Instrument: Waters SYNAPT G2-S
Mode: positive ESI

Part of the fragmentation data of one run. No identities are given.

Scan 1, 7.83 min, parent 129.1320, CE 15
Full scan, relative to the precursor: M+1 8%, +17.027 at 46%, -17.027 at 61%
(111.0833, 98)|(112.1049, 999)|(129.1283, 615)

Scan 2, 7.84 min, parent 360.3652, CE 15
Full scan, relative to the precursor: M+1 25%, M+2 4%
(81.0623, 9)|(91.0473, 171)|(114.1204, 9)|(239.8847, 16)|(260.2131, 17)|(268.2976, 403)|(269.3033, 79)|(270.3072, 11)|(360.3659, 999)

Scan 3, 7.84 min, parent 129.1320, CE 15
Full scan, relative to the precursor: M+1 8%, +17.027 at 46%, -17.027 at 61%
(84.0734, 999)|(106.0464, 856)|(111.0868, 318)|(112.1007, 699)|(112.1047, 515)|(129.1322, 660)

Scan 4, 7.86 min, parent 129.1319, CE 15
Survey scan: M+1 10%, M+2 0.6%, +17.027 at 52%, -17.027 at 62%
(70.0567, 298)|(84.0728, 603)|(112.1032, 254)|(112.1068, 999)|(115.8786, 427)

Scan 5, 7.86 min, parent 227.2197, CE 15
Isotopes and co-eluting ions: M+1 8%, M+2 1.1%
(84.0709, 176)|(84.0746, 533)|(95.0427, 108)|(98.0908, 104)|(99.0843, 818)|(111.0776, 107)|(112.1057, 999)|(113.1088, 135)|(129.1306, 207)|(130.1359, 207)|(145.0281, 264)|(193.2029, 88)|(211.0693, 78)

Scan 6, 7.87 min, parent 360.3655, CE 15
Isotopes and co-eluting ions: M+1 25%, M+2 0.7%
(91.0472, 89)|(92.0510, 26)|(254.2433, 8)|(262.1161, 8)|(268.2986, 412)|(269.3021, 64)|(270.3029, 25)|(302.8821, 15)|(320.8447, 11)|(326.9732, 10)|(343.1876, 10)|(360.3657, 999)

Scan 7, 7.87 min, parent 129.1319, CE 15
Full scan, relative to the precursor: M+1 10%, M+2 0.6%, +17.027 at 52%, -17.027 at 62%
(77.6855, 694)|(84.0727, 971)|(101.0318, 999)|(112.1057, 999)

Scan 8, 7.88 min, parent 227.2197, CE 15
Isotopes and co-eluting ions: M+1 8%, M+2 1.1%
(84.0737, 285)|(99.0852, 150)|(112.1055, 999)|(112.1184, 156)|(117.0506, 79)|(120.0726, 77)|(121.0890, 95)|(136.0715, 67)|(139.1163, 147)|(142.0802, 58)|(189.1161, 104)|(191.9986, 110)|(212.2272, 104)

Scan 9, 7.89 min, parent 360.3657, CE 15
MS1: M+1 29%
(58.0585, 19)|(67.0393, 13)|(91.0474, 152)|(232.9057, 8)|(253.2352, 14)|(260.0692, 10)|(268.2987, 369)|(269.3021, 113)|(270.3016, 14)|(270.3086, 20)|(273.1099, 11)|(283.1275, 9)|(296.9046, 8)|(314.2855, 12)|(322.8483, 8)|(335.1976, 13)|(341.0169, 9)|(345.1260, 9)|(348.2019, 14)|(360.3665, 999)

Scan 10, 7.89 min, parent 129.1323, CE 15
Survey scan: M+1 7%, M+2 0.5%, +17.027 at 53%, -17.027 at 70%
(84.0728, 369)|(112.1048, 999)|(116.0501, 584)|(129.1305, 446)

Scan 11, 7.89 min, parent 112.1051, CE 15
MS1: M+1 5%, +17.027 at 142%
(85.0793, 999)|(112.1033, 764)|(112.1082, 309)

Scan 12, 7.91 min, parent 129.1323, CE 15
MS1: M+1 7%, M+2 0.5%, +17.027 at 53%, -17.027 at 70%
(66.2824, 283)|(84.0717, 232)|(112.1042, 999)

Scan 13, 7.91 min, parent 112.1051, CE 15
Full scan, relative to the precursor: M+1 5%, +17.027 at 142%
(84.0747, 999)|(112.1039, 232)

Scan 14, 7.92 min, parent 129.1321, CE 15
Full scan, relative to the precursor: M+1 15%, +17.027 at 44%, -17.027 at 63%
(84.0738, 999)|(96.0734, 563)|(112.1060, 436)|(112.1333, 244)

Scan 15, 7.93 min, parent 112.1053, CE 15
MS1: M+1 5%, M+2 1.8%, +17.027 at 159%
(84.0727, 658)|(85.0761, 999)|(112.1071, 851)

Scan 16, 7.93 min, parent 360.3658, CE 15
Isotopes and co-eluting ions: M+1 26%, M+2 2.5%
(91.0474, 137)|(92.0529, 21)|(222.1452, 10)|(227.9894, 16)|(254.2510, 15)|(268.2990, 346)|(269.2955, 39)|(269.3031, 49)|(286.6965, 12)|(294.0094, 12)|(314.1681, 10)|(345.2194, 8)|(360.3669, 999)

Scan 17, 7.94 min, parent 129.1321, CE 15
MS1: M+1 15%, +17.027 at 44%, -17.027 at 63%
(82.0588, 685)|(84.0737, 999)|(103.9286, 485)|(112.1050, 671)

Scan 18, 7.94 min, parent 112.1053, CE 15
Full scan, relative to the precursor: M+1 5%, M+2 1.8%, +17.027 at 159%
(84.0740, 531)|(106.8948, 303)|(106.9776, 557)|(112.1056, 999)

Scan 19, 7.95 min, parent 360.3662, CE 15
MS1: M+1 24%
(91.0470, 116)|(92.0501, 25)|(93.1282, 12)|(113.1000, 8)|(120.0731, 7)|(134.0881, 11)|(219.9412, 15)|(268.2979, 358)|(268.7598, 9)|(269.3019, 131)|(270.3057, 11)|(270.3124, 16)|(274.0439, 8)|(277.3064, 9)|(318.1606, 10)|(325.9960, 8)|(357.9483, 9)|(360.3664, 999)

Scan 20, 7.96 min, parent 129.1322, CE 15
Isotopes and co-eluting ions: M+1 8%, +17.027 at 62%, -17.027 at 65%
(84.0751, 571)|(112.1074, 541)|(114.9747, 599)|(129.1313, 999)

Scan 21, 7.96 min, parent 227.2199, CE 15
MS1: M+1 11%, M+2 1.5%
(72.0751, 62)|(84.0727, 396)|(96.0378, 99)|(99.0839, 277)|(108.0727, 70)|(112.1057, 999)|(113.1085, 62)|(129.1330, 74)|(137.0012, 99)|(182.0606, 153)|(185.0842, 190)|(195.0512, 107)|(195.0880, 153)|(199.0708, 91)

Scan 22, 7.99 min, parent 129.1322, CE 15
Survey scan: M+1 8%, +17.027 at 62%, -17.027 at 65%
(84.0737, 999)|(112.1028, 333)

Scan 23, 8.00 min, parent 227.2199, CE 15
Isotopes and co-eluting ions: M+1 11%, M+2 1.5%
(83.0525, 42)|(84.0747, 326)|(96.0725, 71)|(99.0860, 49)|(109.0687, 46)|(112.1057, 999)|(115.0461, 56)|(143.0766, 64)|(149.1097, 76)|(156.0862, 66)|(161.0905, 66)|(170.1513, 34)|(171.0870, 54)|(227.2213, 51)

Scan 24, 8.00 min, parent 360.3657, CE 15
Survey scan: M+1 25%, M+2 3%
(91.0463, 146)|(111.8798, 10)|(150.0230, 12)|(156.1712, 10)|(202.9423, 15)|(240.0739, 11)|(253.2360, 16)|(258.8785, 11)|(268.2987, 486)|(268.3210, 12)|(269.3027, 86)|(270.3049, 19)|(302.1765, 13)|(332.2892, 11)|(358.2544, 13)|(360.3676, 999)

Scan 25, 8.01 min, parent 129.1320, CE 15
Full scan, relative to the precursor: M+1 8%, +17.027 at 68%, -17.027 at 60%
(84.0740, 999)|(112.1031, 764)|(112.1071, 567)|(113.1020, 422)|(129.1305, 577)

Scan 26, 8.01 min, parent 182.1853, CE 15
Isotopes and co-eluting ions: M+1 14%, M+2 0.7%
(83.0790, 388)|(102.9616, 238)|(104.9740, 215)|(106.0571, 999)|(182.1840, 669)

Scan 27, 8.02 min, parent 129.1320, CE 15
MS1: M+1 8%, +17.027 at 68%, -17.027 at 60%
(84.0724, 999)|(94.5776, 285)|(112.1043, 535)

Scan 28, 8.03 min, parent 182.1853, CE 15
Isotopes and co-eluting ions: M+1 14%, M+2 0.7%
(83.0772, 256)|(96.0619, 292)|(98.9690, 336)|(153.1081, 274)|(163.1052, 177)|(168.2054, 195)|(182.1852, 999)

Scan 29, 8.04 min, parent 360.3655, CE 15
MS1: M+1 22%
(91.0472, 167)|(91.9681, 11)|(119.0787, 12)|(172.0919, 13)|(187.9126, 26)|(190.0236, 11)|(191.1702, 12)|(196.9090, 8)|(229.1440, 11)|(232.0019, 11)|(268.2220, 10)|(268.2983, 375)|(269.2997, 129)|(270.3062, 12)|(271.2499, 16)|(280.7933, 10)|(327.3457, 9)|(330.9613, 10)|(332.2257, 16)|(357.0623, 14)|(360.3658, 999)

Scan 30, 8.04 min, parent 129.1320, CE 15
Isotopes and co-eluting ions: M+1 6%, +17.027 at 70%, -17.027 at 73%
(72.0747, 429)|(84.0737, 816)|(112.1032, 303)|(112.1064, 999)

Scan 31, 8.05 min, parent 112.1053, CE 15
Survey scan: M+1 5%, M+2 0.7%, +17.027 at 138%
(84.0731, 293)|(112.1050, 999)

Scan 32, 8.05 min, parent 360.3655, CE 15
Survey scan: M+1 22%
(58.0587, 12)|(59.0618, 11)|(91.0468, 120)|(92.0516, 10)|(226.0881, 9)|(268.2990, 412)|(269.3002, 79)|(270.9807, 9)|(360.3662, 999)

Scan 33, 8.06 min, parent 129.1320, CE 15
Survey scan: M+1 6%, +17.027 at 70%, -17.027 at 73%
(84.0731, 999)|(113.1093, 281)

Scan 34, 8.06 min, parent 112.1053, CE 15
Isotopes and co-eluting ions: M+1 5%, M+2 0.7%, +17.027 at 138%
(84.0726, 999)

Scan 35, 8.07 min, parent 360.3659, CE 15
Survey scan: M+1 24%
(58.0574, 27)|(91.0466, 160)|(92.0502, 19)|(106.0670, 7)|(119.0769, 7)|(193.1435, 13)|(218.0877, 11)|(232.1616, 11)|(268.2961, 343)|(268.3017, 163)|(268.7831, 11)|(269.2995, 89)|(270.3010, 26)|(272.1655, 8)|(281.7015, 9)|(296.2737, 19)|(301.9043, 16)|(318.8490, 17)|(341.3643, 12)|(360.3663, 999)

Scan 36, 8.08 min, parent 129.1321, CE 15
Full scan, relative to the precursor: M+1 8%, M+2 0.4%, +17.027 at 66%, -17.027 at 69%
(88.1656, 195)|(112.0999, 221)|(112.1055, 999)

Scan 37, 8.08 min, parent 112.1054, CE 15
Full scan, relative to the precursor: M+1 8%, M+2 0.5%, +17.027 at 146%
(84.0730, 999)|(112.1041, 833)

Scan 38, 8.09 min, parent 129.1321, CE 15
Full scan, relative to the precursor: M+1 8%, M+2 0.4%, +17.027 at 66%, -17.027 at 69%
(84.0736, 955)|(112.1067, 999)

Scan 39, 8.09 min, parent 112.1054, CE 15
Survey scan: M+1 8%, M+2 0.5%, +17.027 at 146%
(112.1051, 999)

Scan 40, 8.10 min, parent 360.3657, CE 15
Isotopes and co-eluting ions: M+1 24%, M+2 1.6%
(58.0578, 14)|(80.9232, 11)|(86.0990, 8)|(91.0470, 176)|(92.0497, 9)|(94.0650, 10)|(106.0614, 11)|(143.0716, 11)|(169.1676, 10)|(190.0856, 10)|(203.1387, 10)|(209.1972, 8)|(216.9008, 14)|(236.0520, 12)|(242.9204, 10)|(268.2976, 301)|(268.9202, 10)|(269.3008, 101)|(286.1550, 10)|(301.1392, 13)|(338.2327, 9)|(360.3661, 999)

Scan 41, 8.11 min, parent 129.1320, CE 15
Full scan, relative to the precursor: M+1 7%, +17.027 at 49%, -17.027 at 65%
(84.0729, 553)|(102.1382, 121)|(112.1004, 198)|(112.1044, 999)|(129.1331, 148)

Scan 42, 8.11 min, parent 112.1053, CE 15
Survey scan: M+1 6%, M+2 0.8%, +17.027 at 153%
(84.0727, 963)|(84.0767, 999)|(102.5497, 531)|(112.1027, 287)

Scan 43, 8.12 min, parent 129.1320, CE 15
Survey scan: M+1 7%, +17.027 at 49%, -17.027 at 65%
(84.0729, 549)|(84.8001, 229)|(112.1039, 999)

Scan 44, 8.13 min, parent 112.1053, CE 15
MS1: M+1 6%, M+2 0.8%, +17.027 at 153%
(84.0727, 999)|(112.1069, 786)

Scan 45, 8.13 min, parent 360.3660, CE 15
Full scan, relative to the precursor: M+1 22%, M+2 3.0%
(91.0467, 102)|(171.0748, 11)|(230.1133, 11)|(233.8388, 14)|(260.7694, 12)|(264.2040, 15)|(268.2982, 398)|(269.3019, 75)|(301.2243, 13)|(358.2915, 12)|(360.3663, 999)

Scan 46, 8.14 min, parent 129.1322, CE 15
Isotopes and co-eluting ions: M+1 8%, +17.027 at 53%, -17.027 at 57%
(84.0727, 455)|(84.0766, 261)|(91.0464, 226)|(112.1041, 999)|(113.0977, 367)|(129.1283, 357)

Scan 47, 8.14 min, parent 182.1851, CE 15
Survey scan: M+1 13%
(83.0788, 455)|(87.9359, 402)|(122.0740, 639)|(182.1848, 999)

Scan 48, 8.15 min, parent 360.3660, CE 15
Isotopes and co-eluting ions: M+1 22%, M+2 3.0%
(58.0573, 10)|(91.0465, 159)|(92.0517, 45)|(119.0083, 15)|(268.2972, 388)|(269.3019, 118)|(270.1127, 10)|(270.3074, 17)|(272.2522, 11)|(274.1205, 11)|(325.9861, 11)|(360.3657, 999)

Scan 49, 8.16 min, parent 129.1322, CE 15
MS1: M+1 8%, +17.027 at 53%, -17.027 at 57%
(72.0718, 999)|(84.0740, 956)|(85.0777, 630)|(112.1039, 760)

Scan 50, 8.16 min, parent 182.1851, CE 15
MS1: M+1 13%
(62.0600, 136)|(99.0366, 91)|(137.0990, 289)|(171.0963, 102)|(182.1845, 999)

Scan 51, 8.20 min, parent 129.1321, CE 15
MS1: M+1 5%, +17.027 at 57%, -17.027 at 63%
(84.0727, 999)|(112.1004, 302)|(125.0233, 188)

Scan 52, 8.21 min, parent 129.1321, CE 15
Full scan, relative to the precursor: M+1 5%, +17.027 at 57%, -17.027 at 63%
(70.0573, 789)|(84.0725, 999)|(112.1041, 999)

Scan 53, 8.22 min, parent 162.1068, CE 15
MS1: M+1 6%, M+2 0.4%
(53.9818, 45)|(85.0200, 179)|(85.0230, 45)|(102.0840, 781)|(103.0310, 341)|(103.0872, 26)|(103.1006, 28)|(103.1280, 30)|(107.8662, 30)|(117.8653, 31)|(119.8746, 26)|(130.0586, 35)|(135.1280, 104)|(143.0896, 24)|(156.0047, 31)|(160.1597, 27)|(162.1071, 999)

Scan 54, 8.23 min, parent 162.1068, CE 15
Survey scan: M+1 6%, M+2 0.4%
(57.0264, 27)|(58.0578, 35)|(59.0680, 31)|(60.0734, 44)|(85.0214, 175)|(88.0691, 28)|(102.0841, 381)|(103.0324, 610)|(103.0875, 72)|(104.8850, 15)|(162.1076, 999)

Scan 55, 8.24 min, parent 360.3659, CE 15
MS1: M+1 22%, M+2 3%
(91.0477, 145)|(120.0826, 6)|(195.1090, 19)|(206.1451, 12)|(228.1926, 12)|(230.1077, 7)|(231.8318, 9)|(232.1112, 9)|(236.1349, 6)|(268.2988, 295)|(269.3008, 80)|(270.2976, 12)|(270.3081, 9)|(300.1537, 7)|(346.1787, 6)|(360.3672, 999)

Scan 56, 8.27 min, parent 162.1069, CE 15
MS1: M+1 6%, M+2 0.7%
(59.0311, 10)|(60.0750, 44)|(85.0212, 203)|(86.0267, 44)|(88.0691, 24)|(102.0843, 447)|(103.0317, 397)|(103.0879, 32)|(107.0534, 15)|(162.1067, 999)

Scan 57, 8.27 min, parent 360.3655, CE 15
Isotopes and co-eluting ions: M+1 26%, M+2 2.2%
(58.0555, 8)|(91.0469, 149)|(177.0977, 10)|(191.0772, 11)|(196.1128, 9)|(199.0689, 16)|(200.9222, 9)|(254.2444, 9)|(262.2155, 9)|(268.2933, 143)|(268.2991, 405)|(268.7263, 11)|(268.7696, 23)|(269.0520, 9)|(269.3022, 46)|(272.9270, 9)|(283.2302, 9)|(290.1098, 12)|(329.3241, 9)|(331.3004, 20)|(346.1729, 10)|(360.3667, 999)

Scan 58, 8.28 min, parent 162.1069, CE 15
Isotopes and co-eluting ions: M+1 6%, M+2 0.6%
(54.9188, 11)|(58.0588, 10)|(60.0739, 7)|(61.0771, 10)|(67.9044, 9)|(69.9259, 11)|(70.0478, 8)|(71.9005, 10)|(80.8888, 23)|(85.0213, 219)|(89.9062, 12)|(95.8846, 14)|(102.0843, 256)|(103.0321, 218)|(104.0382, 14)|(113.0605, 9)|(120.0982, 7)|(124.0165, 10)|(124.8742, 10)|(129.0704, 7)|(148.9126, 7)|(162.1075, 999)

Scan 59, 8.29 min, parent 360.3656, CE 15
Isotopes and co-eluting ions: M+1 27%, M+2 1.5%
(65.0308, 13)|(91.0473, 85)|(92.0515, 14)|(97.0948, 13)|(112.1050, 25)|(183.1209, 20)|(226.7482, 10)|(257.8316, 10)|(268.2990, 478)|(269.2985, 65)|(269.3068, 58)|(269.3132, 20)|(270.3042, 14)|(272.1736, 11)|(303.9486, 10)|(360.3662, 999)

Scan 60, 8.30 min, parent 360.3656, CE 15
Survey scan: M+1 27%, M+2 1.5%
(65.0316, 13)|(91.0481, 213)|(92.0504, 25)|(141.0307, 20)|(187.1311, 12)|(193.1664, 11)|(268.2990, 473)|(269.3031, 115)|(271.2397, 10)|(335.1685, 13)|(340.7514, 10)|(345.2194, 10)|(360.3659, 999)

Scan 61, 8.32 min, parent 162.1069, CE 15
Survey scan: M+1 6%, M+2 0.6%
(57.0263, 24)|(60.0720, 26)|(74.9268, 20)|(84.0827, 14)|(85.0218, 179)|(91.0789, 24)|(100.1047, 13)|(102.0841, 470)|(103.0317, 618)|(103.0888, 45)|(104.0348, 62)|(104.9091, 26)|(108.0597, 17)|(118.8794, 13)|(146.9957, 13)|(162.1063, 999)

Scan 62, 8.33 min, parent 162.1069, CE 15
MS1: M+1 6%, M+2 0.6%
(85.0206, 113)|(102.0849, 231)|(103.0316, 474)|(103.0867, 31)|(105.0360, 13)|(162.1066, 999)

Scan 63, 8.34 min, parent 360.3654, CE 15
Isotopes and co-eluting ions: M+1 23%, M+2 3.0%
(58.0584, 9)|(91.0466, 163)|(181.0964, 16)|(184.2000, 9)|(195.0887, 15)|(227.0274, 7)|(256.7511, 21)|(268.2979, 358)|(269.2967, 19)|(269.3018, 51)|(270.3023, 21)|(282.8185, 10)|(300.0787, 12)|(327.9739, 8)|(356.2217, 14)|(360.3661, 999)
